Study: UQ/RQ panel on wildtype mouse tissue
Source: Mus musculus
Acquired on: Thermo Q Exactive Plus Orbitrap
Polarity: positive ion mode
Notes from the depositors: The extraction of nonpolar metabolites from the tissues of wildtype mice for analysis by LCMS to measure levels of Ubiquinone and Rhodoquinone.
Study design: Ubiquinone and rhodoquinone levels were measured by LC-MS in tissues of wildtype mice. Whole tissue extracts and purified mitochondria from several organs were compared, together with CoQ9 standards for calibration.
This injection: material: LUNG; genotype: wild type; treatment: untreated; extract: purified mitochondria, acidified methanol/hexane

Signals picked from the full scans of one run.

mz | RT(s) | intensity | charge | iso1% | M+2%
856.748 | 456 | 1.3e5 | 1 | 35 | -
855.744 | 458 | 2.2e5 | - | - | -
871.717 | 459 | 1.5e5 | 1 | 65 | 27
850.788 | 459 | 1.5e5 | 1 | 58 | 19
685.404 | 467 | 7.7e4 | - | - | -
696.651 | 472 | 7.1e4 | 1 | 46 | -
638.602 | 472 | 4.7e4 | - | - | -
615.572 | 480 | 7.2e4 | - | - | -
610.614 | 482 | 5.6e4 | - | - | -
685.404 | 484 | 7.9e4 | - | - | -
685.417 | 486 | 7.3e4 | - | - | -
615.587 | 490 | 7.1e4 | - | - | -
907.261 | 492 | 4.2e4 | - | - | -
906.260 | 493 | 4.7e4 | - | - | -
685.404 | 495 | 7.6e4 | - | - | -
685.417 | 495 | 7.4e4 | - | - | -
909.805 | 498 | 8.6e4 | - | - | -
926.770 | 498 | 5.7e4 | - | - | -
910.807 | 499 | 5.6e4 | - | - | -
925.766 | 500 | 9.6e4 | - | - | -
904.838 | 500 | 8.8e4 | 1 | 61 | -
906.857 | 500 | 4.2e4 | - | - | -
685.413 | 503 | 7.8e4 | - | - | -
610.627 | 506 | 4.5e4 | - | - | -
899.752 | 508 | 6.6e4 | 1 | 59 | -
883.789 | 508 | 5.3e4 | 1 | 54 | -
878.824 | 508 | 4.9e4 | - | - | -
685.411 | 509 | 7.8e4 | - | - | -
615.586 | 509 | 7.1e4 | - | - | -
615.573 | 513 | 7.5e4 | - | - | -
685.421 | 513 | 7.0e4 | - | - | -
685.409 | 517 | 7.6e4 | - | - | -
685.413 | 523 | 8.2e4 | - | - | -
610.615 | 523 | 5.6e4 | - | - | -
685.416 | 526 | 6.5e4 | - | - | -
685.406 | 527 | 7.7e4 | - | - | -
893.703 | 528 | 5.7e4 | - | - | -
922.736 | 528 | 4.2e4 | - | - | -
685.418 | 530 | 7.1e4 | - | - | -
685.409 | 534 | 8.1e4 | - | - | -
685.425 | 536 | 6.6e4 | - | - | -
685.408 | 536 | 7.5e4 | - | - | -
610.631 | 541 | 4.8e4 | - | - | -
685.425 | 541 | 6.2e4 | - | - | -
610.615 | 542 | 5.2e4 | - | - | -
685.414 | 543 | 7.2e4 | 1 | 42 | -
610.616 | 546 | 5.7e4 | - | - | -
685.410 | 548 | 7.4e4 | - | - | -
685.424 | 549 | 6.4e4 | - | - | -
685.419 | 553 | 6.9e4 | - | - | -
610.616 | 556 | 5.5e4 | - | - | -
685.428 | 556 | 6.5e4 | - | - | -
610.630 | 557 | 4.8e4 | - | - | -
685.412 | 558 | 7.6e4 | - | - | -
685.420 | 560 | 6.9e4 | - | - | -
610.616 | 563 | 4.7e4 | - | - | -
610.615 | 565 | 5.0e4 | - | - | -
685.431 | 566 | 6.3e4 | 1 | 41 | -
610.616 | 567 | 5.2e4 | - | - | -
685.418 | 568 | 7.1e4 | 1 | 44 | -
685.430 | 572 | 7.1e4 | - | - | -
685.430 | 575 | 6.6e4 | - | - | -
685.417 | 577 | 7.0e4 | - | - | -
610.630 | 578 | 4.7e4 | - | - | -
685.429 | 578 | 6.7e4 | - | - | -
610.631 | 581 | 4.7e4 | - | - | -
615.574 | 581 | 1.0e5 | - | - | -
616.588 | 581 | 4.8e4 | - | - | -
608.387 | 582 | 4.6e4 | - | - | -
685.393 | 582 | 5.3e4 | - | - | -
724.531 | 582 | 7.5e4 | 1 | 50 | -
750.538 | 582 | 6.1e4 | 1 | 53 | -
926.771 | 582 | 4.4e4 | - | - | -
776.558 | 583 | 8.2e4 | 1 | 59 | -
770.566 | 583 | 5.5e4 | - | - | -
621.751 | 583 | 5.2e4 | - | - | -
789.631 | 583 | 4.7e4 | - | - | -
631.781 | 583 | 5.1e4 | - | - | -
632.777 | 583 | 6.9e4 | 1 | 48 | 30
622.747 | 583 | 5.1e4 | - | - | -
623.742 | 583 | 4.4e4 | - | - | -
954.791 | 585 | 5.5e4 | 1 | 53 | -
780.571 | 585 | 5.1e4 | - | - | -
787.598 | 585 | 5.0e4 | - | - | -
900.745 | 585 | 9.8e4 | 1 | 60 | -
928.774 | 585 | 8.1e4 | 1 | 57 | -
768.555 | 585 | 6.5e4 | 1 | 47 | -
796.585 | 585 | 5.5e4 | 1 | 48 | -
744.551 | 585 | 4.8e4 | 1 | 44 | -
926.761 | 585 | 4.6e4 | 1 | 60 | -
752.559 | 585 | 1.8e5 | 1 | 48 | -
759.572 | 585 | 1.5e5 | - | - | -
702.543 | 585 | 1.1e5 | 1 | 49 | -
788.628 | 585 | 9.8e4 | - | - | -
728.559 | 585 | 9.8e4 | 1 | 46 | -
794.571 | 585 | 4.4e4 | 1 | 34 | -
778.574 | 586 | 1.5e5 | 1 | 50 | -
786.602 | 586 | 1.2e5 | - | - | -
810.600 | 586 | 8.6e4 | - | - | -
770.571 | 586 | 7.4e4 | 1 | 45 | 17
